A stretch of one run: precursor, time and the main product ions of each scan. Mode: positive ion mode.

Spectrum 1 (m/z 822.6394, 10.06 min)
mz=135.116; ab=3
mz=146.982; ab=11
mz=184.074; ab=10
mz=226.944; ab=5
mz=264.264; ab=9
mz=282.266; ab=4
mz=463.227; ab=3
mz=765.466; ab=3
mz=820.566; ab=3
mz=822.645; ab=100

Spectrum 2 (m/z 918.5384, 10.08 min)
mz=146.981; ab=56
mz=577.518; ab=14
mz=599.492; ab=31
mz=600.507; ab=13
mz=723.488; ab=33
mz=724.492; ab=16
mz=782.564; ab=100
mz=783.563; ab=51
mz=848.659; ab=21
mz=849.661; ab=9

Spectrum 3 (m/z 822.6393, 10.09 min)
mz=100.113; ab=10
mz=146.984; ab=13
mz=164.988; ab=3
mz=184.075; ab=7
mz=226.949; ab=5
mz=264.275; ab=4
mz=463.189; ab=4
mz=542.255; ab=3
mz=637.512; ab=4
mz=822.637; ab=100

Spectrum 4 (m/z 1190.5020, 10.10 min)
mz=146.983; ab=11
mz=599.510; ab=11
mz=723.480; ab=18
mz=782.566; ab=100
mz=783.574; ab=58
mz=784.573; ab=14
mz=808.581; ab=19
mz=809.595; ab=16
mz=848.661; ab=11
mz=850.552; ab=19

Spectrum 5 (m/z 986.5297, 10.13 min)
mz=146.980; ab=24
mz=577.519; ab=6
mz=599.504; ab=17
mz=600.512; ab=6
mz=723.493; ab=31
mz=724.497; ab=13
mz=782.569; ab=100
mz=783.564; ab=34
mz=784.571; ab=12
mz=848.658; ab=8

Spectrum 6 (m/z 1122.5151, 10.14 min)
mz=146.983; ab=14
mz=599.489; ab=8
mz=723.483; ab=10
mz=724.498; ab=11
mz=782.567; ab=100
mz=783.571; ab=37
mz=784.590; ab=19
mz=808.566; ab=8
mz=848.667; ab=7
mz=850.553; ab=19

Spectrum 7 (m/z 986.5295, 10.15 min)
mz=146.980; ab=24
mz=599.466; ab=10
mz=599.505; ab=21
mz=600.503; ab=8
mz=723.499; ab=29
mz=724.501; ab=16
mz=782.563; ab=100
mz=783.569; ab=48
mz=784.559; ab=15
mz=848.640; ab=8

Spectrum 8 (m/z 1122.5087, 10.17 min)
mz=723.489; ab=24
mz=724.487; ab=12
mz=782.435; ab=7
mz=782.569; ab=100
mz=783.567; ab=46
mz=784.557; ab=17
mz=808.580; ab=6
mz=808.618; ab=5
mz=848.651; ab=7
mz=850.559; ab=14

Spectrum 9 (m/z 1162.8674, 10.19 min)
mz=184.070; ab=8
mz=723.492; ab=15
mz=782.571; ab=100
mz=783.571; ab=56
mz=784.561; ab=12
mz=808.575; ab=12
mz=809.594; ab=8
mz=822.652; ab=10
mz=850.520; ab=9
mz=850.567; ab=10

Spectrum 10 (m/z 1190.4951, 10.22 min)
mz=146.983; ab=13
mz=723.437; ab=11
mz=724.509; ab=8
mz=782.565; ab=100
mz=783.576; ab=39
mz=784.578; ab=21
mz=808.578; ab=14
mz=809.558; ab=12
mz=850.532; ab=10
mz=851.550; ab=9

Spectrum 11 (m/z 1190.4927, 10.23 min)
mz=146.982; ab=22
mz=184.072; ab=15
mz=599.504; ab=12
mz=723.483; ab=29
mz=782.571; ab=100
mz=783.576; ab=60
mz=784.562; ab=16
mz=808.591; ab=18
mz=832.541; ab=11
mz=850.570; ab=20

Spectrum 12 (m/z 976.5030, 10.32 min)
mz=146.984; ab=27
mz=226.953; ab=15
mz=430.911; ab=12
mz=723.500; ab=31
mz=724.492; ab=12
mz=782.475; ab=13
mz=782.569; ab=100
mz=783.572; ab=31
mz=784.584; ab=11
mz=908.529; ab=14

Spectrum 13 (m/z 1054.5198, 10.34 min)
mz=146.983; ab=14
mz=599.496; ab=12
mz=600.498; ab=5
mz=723.487; ab=29
mz=724.507; ab=11
mz=780.555; ab=7
mz=782.562; ab=100
mz=783.567; ab=61
mz=784.572; ab=12
mz=850.574; ab=8

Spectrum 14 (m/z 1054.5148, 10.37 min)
mz=146.980; ab=17
mz=599.460; ab=6
mz=599.504; ab=11
mz=600.503; ab=5
mz=723.489; ab=25
mz=724.502; ab=8
mz=782.566; ab=100
mz=783.574; ab=51
mz=784.568; ab=22
mz=850.558; ab=5

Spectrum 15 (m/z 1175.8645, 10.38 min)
mz=146.979; ab=23
mz=184.071; ab=28
mz=723.488; ab=35
mz=782.454; ab=15
mz=782.570; ab=100
mz=783.511; ab=24
mz=783.576; ab=44
mz=808.591; ab=40
mz=809.598; ab=18
mz=832.589; ab=16

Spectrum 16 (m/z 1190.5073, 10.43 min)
mz=146.981; ab=8
mz=226.953; ab=9
mz=723.481; ab=10
mz=782.566; ab=100
mz=783.568; ab=54
mz=784.562; ab=18
mz=808.591; ab=13
mz=809.572; ab=10
mz=832.557; ab=7
mz=850.560; ab=16

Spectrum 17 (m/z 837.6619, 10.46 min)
mz=146.983; ab=88
mz=184.076; ab=65
mz=226.953; ab=61
mz=650.520; ab=23
mz=651.504; ab=18
mz=704.622; ab=68
mz=705.633; ab=27
mz=723.501; ab=20
mz=782.558; ab=34
mz=837.658; ab=100

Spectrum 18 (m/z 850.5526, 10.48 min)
mz=146.982; ab=90
mz=577.510; ab=25
mz=599.416; ab=9
mz=599.500; ab=56
mz=600.501; ab=22
mz=723.491; ab=48
mz=724.497; ab=26
mz=782.565; ab=100
mz=783.567; ab=38
mz=784.573; ab=12

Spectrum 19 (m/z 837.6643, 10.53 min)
mz=146.982; ab=100
mz=184.074; ab=70
mz=226.950; ab=70
mz=362.928; ab=30
mz=650.523; ab=30
mz=651.536; ab=23
mz=652.522; ab=21
mz=704.606; ab=34
mz=782.567; ab=46
mz=837.668; ab=98

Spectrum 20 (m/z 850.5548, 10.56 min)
mz=146.982; ab=71
mz=577.518; ab=20
mz=578.516; ab=9
mz=599.501; ab=43
mz=600.505; ab=17
mz=723.492; ab=52
mz=724.500; ab=19
mz=782.571; ab=100
mz=783.571; ab=47
mz=784.564; ab=12

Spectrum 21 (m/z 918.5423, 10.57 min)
mz=146.982; ab=62
mz=226.949; ab=9
mz=577.520; ab=20
mz=599.497; ab=36
mz=600.503; ab=11
mz=723.492; ab=42
mz=724.505; ab=17
mz=782.564; ab=100
mz=783.574; ab=48
mz=784.576; ab=16

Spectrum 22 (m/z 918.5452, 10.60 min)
mz=146.980; ab=61
mz=577.526; ab=22
mz=578.519; ab=7
mz=599.502; ab=48
mz=600.504; ab=12
mz=723.492; ab=49
mz=724.500; ab=19
mz=782.562; ab=100
mz=783.569; ab=50
mz=784.571; ab=19

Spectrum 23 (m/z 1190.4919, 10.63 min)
mz=723.498; ab=13
mz=724.484; ab=9
mz=782.451; ab=11
mz=782.562; ab=100
mz=783.574; ab=54
mz=784.580; ab=10
mz=808.528; ab=9
mz=808.582; ab=16
mz=809.576; ab=10
mz=850.543; ab=19

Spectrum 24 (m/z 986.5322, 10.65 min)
mz=146.983; ab=17
mz=226.947; ab=6
mz=599.509; ab=17
mz=600.504; ab=8
mz=723.492; ab=19
mz=724.486; ab=11
mz=725.522; ab=7
mz=782.563; ab=100
mz=783.566; ab=46
mz=784.580; ab=13

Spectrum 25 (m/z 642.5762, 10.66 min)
mz=158.963; ab=6
mz=200.948; ab=6
mz=236.934; ab=5
mz=262.247; ab=19
mz=264.272; ab=10
mz=308.169; ab=5
mz=610.591; ab=8
mz=624.572; ab=6
mz=642.575; ab=100

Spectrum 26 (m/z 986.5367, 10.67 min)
mz=146.983; ab=23
mz=226.953; ab=11
mz=599.463; ab=11
mz=599.506; ab=16
mz=723.498; ab=28
mz=724.500; ab=17
mz=782.452; ab=10
mz=782.571; ab=100
mz=783.571; ab=53
mz=784.586; ab=12

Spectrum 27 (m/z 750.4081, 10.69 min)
mz=184.072; ab=13
mz=226.951; ab=14
mz=616.567; ab=26
mz=617.547; ab=8
mz=617.586; ab=7
mz=709.383; ab=100
mz=710.384; ab=49
mz=711.385; ab=42
mz=712.326; ab=8
mz=712.404; ab=16

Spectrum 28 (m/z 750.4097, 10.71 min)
mz=184.077; ab=30
mz=270.976; ab=15
mz=616.562; ab=39
mz=709.387; ab=100
mz=710.280; ab=10
mz=710.322; ab=10
mz=710.383; ab=56
mz=711.259; ab=8
mz=711.382; ab=64
mz=712.391; ab=25

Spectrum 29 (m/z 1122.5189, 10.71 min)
mz=723.422; ab=8
mz=723.476; ab=8
mz=723.508; ab=9
mz=724.507; ab=9
mz=782.564; ab=100
mz=783.488; ab=13
mz=783.578; ab=54
mz=784.562; ab=11
mz=850.545; ab=10
mz=851.565; ab=8

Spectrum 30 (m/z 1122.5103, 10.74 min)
mz=226.951; ab=8
mz=723.486; ab=16
mz=782.437; ab=12
mz=782.569; ab=100
mz=783.568; ab=63
mz=784.587; ab=9
mz=808.594; ab=9
mz=850.515; ab=9
mz=850.557; ab=16
mz=851.551; ab=7

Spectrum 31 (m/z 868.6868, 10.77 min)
mz=146.981; ab=45
mz=158.964; ab=12
mz=226.915; ab=10
mz=226.943; ab=22
mz=270.978; ab=15
mz=723.495; ab=8
mz=749.513; ab=10
mz=782.574; ab=13
mz=809.561; ab=9
mz=868.696; ab=100

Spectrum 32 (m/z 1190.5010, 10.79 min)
mz=184.070; ab=11
mz=723.488; ab=18
mz=724.494; ab=11
mz=782.395; ab=9
mz=782.457; ab=9
mz=782.566; ab=100
mz=783.570; ab=46
mz=784.575; ab=19
mz=808.577; ab=13
mz=850.560; ab=11

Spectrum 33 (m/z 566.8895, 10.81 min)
mz=158.964; ab=68
mz=159.019; ab=5
mz=162.052; ab=10
mz=226.951; ab=100
mz=283.263; ab=14
mz=284.299; ab=13
mz=294.927; ab=11
mz=311.322; ab=6
mz=312.325; ab=7
mz=564.283; ab=5

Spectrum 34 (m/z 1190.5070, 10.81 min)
mz=146.980; ab=9
mz=723.506; ab=14
mz=782.429; ab=10
mz=782.565; ab=100
mz=783.555; ab=44
mz=784.576; ab=21
mz=808.560; ab=13
mz=808.597; ab=10
mz=832.587; ab=6
mz=850.568; ab=21

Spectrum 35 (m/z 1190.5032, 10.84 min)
mz=184.074; ab=13
mz=226.957; ab=10
mz=723.492; ab=14
mz=782.408; ab=12
mz=782.565; ab=100
mz=783.571; ab=62
mz=784.548; ab=12
mz=808.581; ab=10
mz=809.574; ab=10
mz=850.571; ab=14

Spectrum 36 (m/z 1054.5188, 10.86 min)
mz=146.982; ab=14
mz=599.503; ab=15
mz=723.479; ab=20
mz=724.490; ab=15
mz=782.567; ab=100
mz=783.577; ab=37
mz=784.571; ab=14
mz=850.560; ab=7
mz=850.688; ab=6
mz=851.682; ab=6

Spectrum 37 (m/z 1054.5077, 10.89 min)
mz=146.979; ab=13
mz=599.498; ab=10
mz=723.494; ab=30
mz=724.501; ab=12
mz=782.564; ab=100
mz=783.568; ab=43
mz=784.570; ab=14
mz=850.557; ab=8
mz=850.679; ab=8
mz=851.656; ab=8

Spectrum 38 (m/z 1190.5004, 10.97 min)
mz=226.953; ab=8
mz=362.922; ab=8
mz=723.490; ab=10
mz=782.568; ab=100
mz=783.455; ab=7
mz=783.575; ab=43
mz=784.563; ab=14
mz=808.570; ab=12
mz=850.545; ab=20
mz=851.560; ab=8

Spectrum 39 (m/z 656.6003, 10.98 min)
mz=135.007; ab=8
mz=218.928; ab=6
mz=251.060; ab=5
mz=270.973; ab=8
mz=656.599; ab=100

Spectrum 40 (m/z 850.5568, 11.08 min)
mz=146.982; ab=81
mz=577.518; ab=17
mz=578.523; ab=9
mz=599.502; ab=48
mz=600.509; ab=24
mz=723.491; ab=55
mz=724.498; ab=19
mz=782.569; ab=100
mz=783.574; ab=41
mz=784.582; ab=13

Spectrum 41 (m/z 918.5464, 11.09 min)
mz=146.982; ab=65
mz=577.515; ab=16
mz=599.499; ab=33
mz=600.500; ab=14
mz=723.492; ab=47
mz=724.484; ab=19
mz=782.566; ab=100
mz=783.572; ab=41
mz=784.576; ab=13
mz=850.673; ab=13

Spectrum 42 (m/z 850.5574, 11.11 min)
mz=146.981; ab=84
mz=577.519; ab=27
mz=578.521; ab=10
mz=599.500; ab=53
mz=600.507; ab=19
mz=723.493; ab=50
mz=724.500; ab=22
mz=782.569; ab=100
mz=783.570; ab=40
mz=784.579; ab=13

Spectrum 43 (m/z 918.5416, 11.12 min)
mz=146.981; ab=57
mz=577.510; ab=11
mz=599.502; ab=41
mz=600.508; ab=12
mz=723.496; ab=42
mz=724.496; ab=21
mz=782.567; ab=100
mz=783.569; ab=50
mz=784.575; ab=13
mz=850.680; ab=13

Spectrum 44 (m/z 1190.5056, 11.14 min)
mz=146.978; ab=6
mz=599.499; ab=7
mz=723.510; ab=10
mz=749.513; ab=6
mz=782.428; ab=8
mz=782.565; ab=100
mz=783.570; ab=46
mz=808.577; ab=11
mz=850.553; ab=22
mz=851.542; ab=7

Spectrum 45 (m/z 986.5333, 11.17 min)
mz=146.982; ab=23
mz=599.499; ab=19
mz=723.495; ab=28
mz=724.502; ab=8
mz=782.395; ab=8
mz=782.569; ab=100
mz=783.569; ab=50
mz=784.568; ab=12
mz=850.541; ab=5
mz=850.665; ab=8

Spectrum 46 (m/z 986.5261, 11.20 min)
mz=146.980; ab=27
mz=599.492; ab=16
mz=600.503; ab=11
mz=723.494; ab=41
mz=724.489; ab=22
mz=725.500; ab=9
mz=782.568; ab=100
mz=783.570; ab=44
mz=784.573; ab=14
mz=850.561; ab=8

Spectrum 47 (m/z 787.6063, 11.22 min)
mz=146.980; ab=15
mz=184.073; ab=100
mz=185.073; ab=6
mz=600.495; ab=8
mz=724.497; ab=10
mz=725.507; ab=6
mz=783.567; ab=14
mz=784.574; ab=13
mz=785.571; ab=5
mz=787.605; ab=4

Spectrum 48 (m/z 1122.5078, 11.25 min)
mz=146.981; ab=14
mz=599.486; ab=8
mz=723.489; ab=18
mz=724.498; ab=8
mz=782.437; ab=10
mz=782.562; ab=100
mz=783.565; ab=45
mz=784.559; ab=12
mz=808.575; ab=11
mz=850.554; ab=16

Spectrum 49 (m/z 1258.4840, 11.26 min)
mz=146.981; ab=11
mz=724.491; ab=12
mz=782.378; ab=10
mz=782.561; ab=100
mz=783.558; ab=40
mz=784.566; ab=9
mz=808.569; ab=11
mz=850.560; ab=25
mz=851.559; ab=16
mz=918.555; ab=12

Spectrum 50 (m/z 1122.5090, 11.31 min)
mz=146.983; ab=15
mz=723.498; ab=11
mz=782.573; ab=100
mz=783.571; ab=40
mz=784.542; ab=7
mz=808.580; ab=10
mz=850.563; ab=16
mz=851.486; ab=6
mz=851.559; ab=10
mz=852.560; ab=9

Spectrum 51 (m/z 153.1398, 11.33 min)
mz=96.076; ab=13
mz=111.093; ab=7
mz=116.055; ab=5
mz=123.095; ab=5
mz=125.110; ab=7
mz=153.137; ab=100

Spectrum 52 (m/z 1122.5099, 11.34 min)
mz=146.980; ab=12
mz=226.943; ab=6
mz=599.518; ab=6
mz=723.438; ab=10
mz=723.487; ab=10
mz=782.570; ab=100
mz=783.567; ab=39
mz=784.579; ab=12
mz=850.554; ab=17
mz=851.544; ab=8

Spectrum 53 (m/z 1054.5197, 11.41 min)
mz=146.981; ab=20
mz=599.506; ab=14
mz=600.505; ab=8
mz=723.497; ab=18
mz=724.490; ab=11
mz=782.373; ab=7
mz=782.570; ab=100
mz=783.572; ab=58
mz=784.564; ab=10
mz=850.573; ab=8

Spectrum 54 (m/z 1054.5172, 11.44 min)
mz=146.980; ab=12
mz=599.499; ab=16
mz=600.505; ab=8
mz=723.491; ab=27
mz=724.497; ab=17
mz=782.565; ab=100
mz=783.575; ab=59
mz=784.573; ab=12
mz=785.575; ab=8
mz=850.562; ab=9

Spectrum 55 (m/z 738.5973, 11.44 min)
mz=226.948; ab=6
mz=670.497; ab=10
mz=670.610; ab=100
mz=671.613; ab=46
mz=672.607; ab=13
mz=674.606; ab=4

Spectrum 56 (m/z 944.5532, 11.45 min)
mz=146.982; ab=23
mz=158.963; ab=32
mz=226.950; ab=100
mz=294.937; ab=12
mz=625.523; ab=10
mz=670.604; ab=16
mz=671.627; ab=10
mz=749.527; ab=14
mz=808.586; ab=35
mz=809.581; ab=15

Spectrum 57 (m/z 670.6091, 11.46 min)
mz=226.956; ab=1
mz=670.608; ab=100

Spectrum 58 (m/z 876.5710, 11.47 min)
mz=146.980; ab=40
mz=158.963; ab=100
mz=226.949; ab=66
mz=625.513; ab=18
mz=626.518; ab=15
mz=670.602; ab=22
mz=749.506; ab=23
mz=750.519; ab=11
mz=808.581; ab=49
mz=809.581; ab=19

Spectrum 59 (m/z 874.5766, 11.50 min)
mz=146.981; ab=32
mz=158.964; ab=91
mz=226.950; ab=100
mz=625.520; ab=25
mz=670.612; ab=36
mz=671.610; ab=18
mz=749.492; ab=22
mz=750.507; ab=11
mz=808.578; ab=50
mz=809.568; ab=15

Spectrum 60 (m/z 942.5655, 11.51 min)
mz=146.983; ab=14
mz=158.964; ab=25
mz=226.951; ab=100
mz=294.939; ab=11
mz=625.495; ab=5
mz=670.610; ab=15
mz=671.614; ab=6
mz=808.537; ab=8
mz=808.585; ab=15
mz=809.587; ab=7

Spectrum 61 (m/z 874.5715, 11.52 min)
mz=146.982; ab=31
mz=158.963; ab=100
mz=226.951; ab=79
mz=603.535; ab=7
mz=625.519; ab=18
mz=670.614; ab=24
mz=671.601; ab=16
mz=749.512; ab=17
mz=808.585; ab=41
mz=809.579; ab=14

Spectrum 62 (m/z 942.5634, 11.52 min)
mz=146.983; ab=19
mz=158.963; ab=30
mz=226.951; ab=100
mz=227.951; ab=9
mz=294.940; ab=12
mz=625.510; ab=8
mz=670.610; ab=18
mz=671.624; ab=8
mz=749.518; ab=9
mz=808.580; ab=14

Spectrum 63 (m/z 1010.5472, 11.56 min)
mz=158.965; ab=21
mz=226.951; ab=100
mz=294.940; ab=7
mz=625.526; ab=7
mz=670.621; ab=10
mz=749.491; ab=9
mz=782.575; ab=14
mz=808.521; ab=10
mz=808.589; ab=26
mz=809.606; ab=11

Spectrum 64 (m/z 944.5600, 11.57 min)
mz=146.984; ab=21
mz=158.964; ab=32
mz=226.948; ab=100
mz=294.938; ab=11
mz=625.503; ab=11
mz=670.615; ab=17
mz=749.512; ab=24
mz=750.505; ab=9
mz=808.578; ab=37
mz=809.585; ab=20

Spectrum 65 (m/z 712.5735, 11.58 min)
mz=142.940; ab=4
mz=577.257; ab=4
mz=644.435; ab=9
mz=644.597; ab=100
mz=645.302; ab=4
mz=645.537; ab=11
mz=645.593; ab=33
mz=646.531; ab=7
mz=646.593; ab=6
mz=647.595; ab=4

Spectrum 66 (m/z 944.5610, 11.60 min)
mz=146.982; ab=33
mz=158.965; ab=40
mz=226.950; ab=100
mz=603.535; ab=14
mz=625.512; ab=15
mz=670.615; ab=16
mz=749.514; ab=14
mz=750.505; ab=14
mz=808.588; ab=42
mz=809.575; ab=19

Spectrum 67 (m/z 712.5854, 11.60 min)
mz=158.965; ab=7
mz=226.949; ab=10
mz=370.902; ab=5
mz=619.299; ab=5
mz=644.593; ab=100
mz=645.602; ab=52
mz=646.535; ab=6
mz=646.608; ab=16

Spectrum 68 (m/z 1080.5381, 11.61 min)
mz=146.978; ab=15
mz=226.950; ab=100
mz=294.935; ab=15
mz=362.924; ab=17
mz=430.910; ab=10
mz=625.527; ab=11
mz=749.514; ab=12
mz=782.580; ab=17
mz=808.582; ab=31
mz=809.591; ab=17

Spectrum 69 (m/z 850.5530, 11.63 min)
mz=146.980; ab=99
mz=577.521; ab=20
mz=578.519; ab=10
mz=599.498; ab=53
mz=600.503; ab=21
mz=723.489; ab=55
mz=724.497; ab=25
mz=782.565; ab=100
mz=783.570; ab=55
mz=784.574; ab=14

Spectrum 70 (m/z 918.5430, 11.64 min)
mz=146.981; ab=59
mz=226.949; ab=23
mz=577.517; ab=19
mz=599.496; ab=40
mz=723.489; ab=55
mz=724.492; ab=23
mz=782.456; ab=14
mz=782.558; ab=100
mz=783.569; ab=57
mz=784.572; ab=18

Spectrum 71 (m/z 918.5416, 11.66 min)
mz=146.981; ab=49
mz=226.949; ab=20
mz=577.512; ab=15
mz=599.498; ab=35
mz=600.504; ab=16
mz=723.495; ab=46
mz=724.500; ab=20
mz=782.566; ab=100
mz=783.569; ab=39
mz=784.570; ab=11

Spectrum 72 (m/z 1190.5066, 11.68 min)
mz=270.977; ab=7
mz=723.489; ab=24
mz=782.565; ab=100
mz=783.574; ab=48
mz=784.589; ab=20
mz=808.542; ab=8
mz=808.587; ab=9
mz=809.578; ab=7
mz=850.535; ab=13
mz=851.577; ab=10

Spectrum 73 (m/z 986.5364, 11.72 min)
mz=146.979; ab=26
mz=226.954; ab=10
mz=599.506; ab=11
mz=600.507; ab=6
mz=723.500; ab=34
mz=724.504; ab=8
mz=782.569; ab=100
mz=783.566; ab=39
mz=784.581; ab=12
mz=850.556; ab=8

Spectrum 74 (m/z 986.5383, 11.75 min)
mz=146.982; ab=18
mz=226.954; ab=13
mz=599.502; ab=16
mz=600.506; ab=7
mz=723.496; ab=29
mz=724.505; ab=15
mz=782.574; ab=100
mz=783.577; ab=41
mz=784.582; ab=12
mz=850.528; ab=6

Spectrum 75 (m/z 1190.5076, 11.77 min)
mz=723.503; ab=13
mz=780.547; ab=9
mz=782.458; ab=15
mz=782.560; ab=100
mz=783.564; ab=58
mz=784.568; ab=13
mz=808.584; ab=24
mz=850.560; ab=20
mz=851.533; ab=9
mz=918.542; ab=9

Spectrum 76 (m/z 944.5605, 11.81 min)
mz=146.980; ab=69
mz=158.964; ab=19
mz=226.949; ab=87
mz=625.498; ab=26
mz=749.489; ab=28
mz=750.508; ab=15
mz=782.551; ab=16
mz=808.583; ab=100
mz=809.600; ab=51
mz=810.582; ab=19

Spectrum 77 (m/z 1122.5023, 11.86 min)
mz=226.948; ab=9
mz=362.924; ab=7
mz=723.515; ab=8
mz=781.529; ab=6
mz=782.439; ab=8
mz=782.568; ab=100
mz=783.566; ab=53
mz=784.557; ab=12
mz=850.543; ab=16
mz=851.562; ab=11

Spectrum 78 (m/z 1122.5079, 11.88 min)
mz=146.983; ab=8
mz=226.952; ab=13
mz=723.475; ab=13
mz=724.498; ab=9
mz=782.566; ab=100
mz=783.570; ab=51
mz=784.582; ab=12
mz=808.576; ab=9
mz=850.543; ab=17
mz=851.574; ab=7

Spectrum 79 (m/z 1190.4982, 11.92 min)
mz=146.982; ab=16
mz=226.952; ab=10
mz=723.475; ab=11
mz=723.508; ab=12
mz=782.568; ab=100
mz=783.574; ab=58
mz=784.569; ab=16
mz=808.584; ab=16
mz=832.586; ab=11
mz=850.560; ab=15

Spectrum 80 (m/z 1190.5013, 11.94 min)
mz=146.979; ab=17
mz=270.971; ab=9
mz=723.495; ab=14
mz=724.473; ab=11
mz=782.567; ab=100
mz=783.566; ab=50
mz=784.573; ab=14
mz=808.589; ab=14
mz=850.524; ab=17
mz=851.559; ab=14

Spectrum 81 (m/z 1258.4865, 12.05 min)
mz=146.984; ab=11
mz=723.501; ab=14
mz=782.563; ab=100
mz=783.393; ab=9
mz=783.568; ab=44
mz=784.588; ab=11
mz=785.589; ab=11
mz=808.554; ab=14
mz=850.485; ab=9
mz=850.560; ab=24

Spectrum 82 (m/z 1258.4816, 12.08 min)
mz=723.492; ab=15
mz=782.453; ab=15
mz=782.486; ab=22
mz=782.571; ab=100
mz=783.526; ab=42
mz=783.572; ab=56
mz=784.576; ab=15
mz=809.582; ab=16
mz=850.550; ab=36
mz=851.556; ab=19

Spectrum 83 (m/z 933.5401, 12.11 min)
mz=146.981; ab=35
mz=226.951; ab=18
mz=270.969; ab=16
mz=286.989; ab=100
mz=599.495; ab=16
mz=782.560; ab=35
mz=783.568; ab=18
mz=796.583; ab=16
mz=808.585; ab=17
mz=933.534; ab=37

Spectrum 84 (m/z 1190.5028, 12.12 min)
mz=146.983; ab=14
mz=184.075; ab=10
mz=723.507; ab=13
mz=782.569; ab=100
mz=783.570; ab=33
mz=784.559; ab=6
mz=808.572; ab=12
mz=809.587; ab=14
mz=850.554; ab=15
mz=851.552; ab=8

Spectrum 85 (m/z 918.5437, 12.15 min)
mz=146.982; ab=49
mz=577.518; ab=10
mz=599.505; ab=32
mz=600.449; ab=7
mz=600.506; ab=15
mz=723.490; ab=44
mz=724.484; ab=18
mz=782.569; ab=100
mz=783.573; ab=52
mz=784.567; ab=11

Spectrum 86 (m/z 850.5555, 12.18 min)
mz=146.981; ab=77
mz=577.515; ab=23
mz=578.520; ab=13
mz=599.498; ab=38
mz=600.508; ab=19
mz=723.491; ab=52
mz=724.501; ab=21
mz=782.566; ab=100
mz=783.570; ab=40
mz=784.568; ab=10

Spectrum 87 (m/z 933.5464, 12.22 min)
mz=146.981; ab=6
mz=226.950; ab=5
mz=283.017; ab=6
mz=286.989; ab=100
mz=287.988; ab=6
mz=304.999; ab=11
mz=782.569; ab=7
mz=808.574; ab=4
mz=931.526; ab=11
mz=933.550; ab=39

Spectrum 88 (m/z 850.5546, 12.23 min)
mz=146.981; ab=66
mz=577.517; ab=21
mz=578.520; ab=9
mz=599.499; ab=43
mz=600.504; ab=17
mz=723.492; ab=52
mz=724.496; ab=20
mz=782.567; ab=100
mz=783.569; ab=45
mz=784.571; ab=13

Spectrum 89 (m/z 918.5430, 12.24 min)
mz=146.981; ab=55
mz=226.952; ab=22
mz=577.518; ab=11
mz=599.505; ab=35
mz=600.503; ab=15
mz=723.494; ab=46
mz=724.501; ab=18
mz=782.563; ab=100
mz=783.573; ab=43
mz=784.577; ab=12

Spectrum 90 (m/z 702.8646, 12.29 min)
mz=158.962; ab=21
mz=184.072; ab=51
mz=185.078; ab=4
mz=226.950; ab=100
mz=227.952; ab=6
mz=294.935; ab=4
mz=362.924; ab=7
mz=430.911; ab=4

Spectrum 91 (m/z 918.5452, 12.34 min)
mz=146.982; ab=85
mz=226.950; ab=22
mz=577.520; ab=20
mz=599.498; ab=55
mz=600.515; ab=18
mz=723.492; ab=40
mz=724.498; ab=21
mz=782.562; ab=100
mz=783.560; ab=48
mz=784.562; ab=21

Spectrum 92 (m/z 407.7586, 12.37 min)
mz=104.110; ab=19
mz=124.998; ab=28
mz=163.017; ab=34
mz=184.067; ab=23
mz=189.007; ab=20
mz=335.166; ab=29
mz=337.182; ab=31
mz=353.175; ab=21
mz=355.192; ab=100
mz=356.191; ab=31

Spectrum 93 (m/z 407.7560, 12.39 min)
mz=125.001; ab=18
mz=163.015; ab=31
mz=184.068; ab=23
mz=191.000; ab=15
mz=240.090; ab=15
mz=335.151; ab=42
mz=337.174; ab=27
mz=353.179; ab=35
mz=355.186; ab=100
mz=356.197; ab=29

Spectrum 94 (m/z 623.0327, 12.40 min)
mz=393.969; ab=21
mz=413.970; ab=21
mz=415.970; ab=19
mz=455.989; ab=15
mz=475.988; ab=23
mz=477.987; ab=36
mz=540.002; ab=100
mz=540.993; ab=16
mz=558.015; ab=27
mz=623.033; ab=97

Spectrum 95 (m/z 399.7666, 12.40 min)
mz=133.967; ab=11
mz=163.019; ab=25
mz=184.072; ab=9
mz=321.202; ab=10
mz=331.215; ab=18
mz=337.203; ab=11
mz=339.220; ab=100
mz=340.215; ab=11
mz=357.229; ab=32
mz=358.229; ab=11

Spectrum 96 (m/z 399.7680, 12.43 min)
mz=133.969; ab=13
mz=163.015; ab=16
mz=184.074; ab=19
mz=321.211; ab=15
mz=331.209; ab=27
mz=337.201; ab=15
mz=339.217; ab=100
mz=340.225; ab=23
mz=357.229; ab=43
mz=358.233; ab=11

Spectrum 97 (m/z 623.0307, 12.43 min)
mz=393.971; ab=24
mz=413.976; ab=17
mz=415.970; ab=20
mz=455.987; ab=26
mz=475.990; ab=30
mz=477.988; ab=43
mz=540.005; ab=93
mz=541.011; ab=18
mz=558.023; ab=35
mz=623.033; ab=100

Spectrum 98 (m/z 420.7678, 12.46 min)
mz=163.015; ab=28
mz=181.026; ab=16
mz=184.076; ab=22
mz=321.210; ab=21
mz=331.217; ab=23
mz=335.165; ab=24
mz=339.218; ab=100
mz=353.173; ab=20
mz=355.189; ab=37
mz=357.231; ab=32

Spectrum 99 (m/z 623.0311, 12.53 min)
mz=393.967; ab=29
mz=413.975; ab=19
mz=415.967; ab=13
mz=455.982; ab=18
mz=475.993; ab=25
mz=477.989; ab=41
mz=540.004; ab=100
mz=541.013; ab=13
mz=558.017; ab=30
mz=623.032; ab=91

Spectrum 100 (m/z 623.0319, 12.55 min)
mz=393.971; ab=24
mz=413.977; ab=18
mz=415.974; ab=16
mz=455.988; ab=26
mz=475.994; ab=29
mz=477.989; ab=41
mz=540.007; ab=100
mz=541.008; ab=15
mz=558.017; ab=41
mz=623.034; ab=96

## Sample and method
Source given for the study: animalia
Instrument: maXis
Preparation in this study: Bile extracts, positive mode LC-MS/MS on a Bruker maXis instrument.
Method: positive mode LC-MS/MS, maXis
Material: bile
Dataset: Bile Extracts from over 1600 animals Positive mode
